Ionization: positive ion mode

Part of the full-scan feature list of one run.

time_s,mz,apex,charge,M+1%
433,110.023,2.3e1,-,-
433,185.990,2.0e1,-,-
433,111.523,1.3e1,-,-
433,183.997,8.1e0,-,-
434,140.969,5.1e0,-,-
435,111.985,1.9e1,-,-
435,112.520,7.8e0,-,-
436,528.163,2.3e1,-,-
436,139.972,1.9e1,-,-
436,112.022,3.2e1,-,-
436,115.972,1.8e1,-,-
436,113.021,8.1e0,-,-
436,135.087,4.1e0,-,-
437,102.095,2.5e1,-,-
437,497.141,8.1e0,-,-
437,110.021,2.3e1,-,-
438,155.003,3.9e1,-,-
438,159.971,1.0e1,-,-
439,201.013,3.0e1,-,-
439,165.990,8.7e0,-,-
440,125.995,3.0e0,-,-
440,126.966,5.1e0,-,-
440,129.964,4.1e0,-,-
441,186.962,3.0e1,-,-
441,115.969,2.0e1,-,-
441,158.004,9.6e0,-,-
442,243.901,4.1e0,-,-
442,146.983,4.1e0,-,-
442,102.133,4.1e0,-,-
442,110.522,4.1e0,-,-
442,179.002,4.1e0,-,-
443,110.023,2.7e1,-,-
443,139.989,2.1e1,-,-
443,100.512,1.5e1,-,-
444,130.011,6.4e0,-,-
444,155.007,3.8e1,-,-
444,142.965,1.1e1,-,-
444,143.962,1.1e1,-,-
444,114.972,8.1e0,-,-
444,102.016,5.1e0,-,-
445,100.022,5.1e0,-,-
445,124.968,4.1e0,-,-
445,149.035,4.1e0,-,-
445,138.981,4.1e0,-,-
447,185.997,1.9e1,-,-
448,201.016,3.2e1,1,18
449,165.131,3.3e1,-,-
449,111.985,2.2e1,-,-
449,112.520,6.1e0,-,-
450,147.124,2.1e1,-,-
450,142.969,1.3e1,-,-
450,143.961,1.3e1,-,-
450,303.904,7.1e0,-,-
450,117.946,5.7e0,-,-
450,130.016,5.1e0,-,-
450,186.964,3.3e1,-,-
450,303.885,1.1e1,-,-
450,238.073,1.1e1,-,-
450,140.968,6.2e0,-,-
451,102.096,2.1e1,-,-
451,112.964,1.0e1,-,-
452,165.137,2.2e1,-,-
452,117.970,5.1e0,-,-
452,101.013,4.1e0,-,-
453,182.993,3.0e1,-,-
453,362.294,2.6e1,-,-
453,489.386,5.1e0,-,-
453,354.247,1.5e1,-,-
453,143.968,1.2e1,-,-
453,184.998,1.0e1,-,-
454,386.184,1.3e1,-,-
454,112.518,7.1e0,-,-
454,615.308,6.1e0,-,-
454,308.102,2.0e1,-,-
454,147.123,1.9e1,-,-
454,111.526,1.1e1,-,-
454,143.045,4.1e0,-,-
455,177.131,1.9e1,-,-
455,137.998,5.1e0,-,-
455,130.970,3.5e1,-,-
455,139.992,1.6e1,-,-
455,159.977,1.3e1,-,-
455,323.084,1.2e1,-,-
456,100.513,1.5e1,-,-
456,149.955,1.0e1,-,-
456,117.966,5.3e0,-,-
456,102.013,4.1e0,-,-
457,155.006,3.7e1,-,-
457,102.511,4.1e0,-,-
457,201.012,2.9e1,-,-
457,158.008,1.5e1,-,-
458,176.979,4.1e0,-,-
459,296.240,1.8e1,-,-
459,309.113,1.2e1,-,-
459,151.119,9.1e0,-,-
459,353.238,2.5e1,-,-
459,480.229,1.3e1,-,-
459,167.147,1.1e1,-,-
459,369.023,8.1e0,-,-
459,105.075,7.9e0,-,-
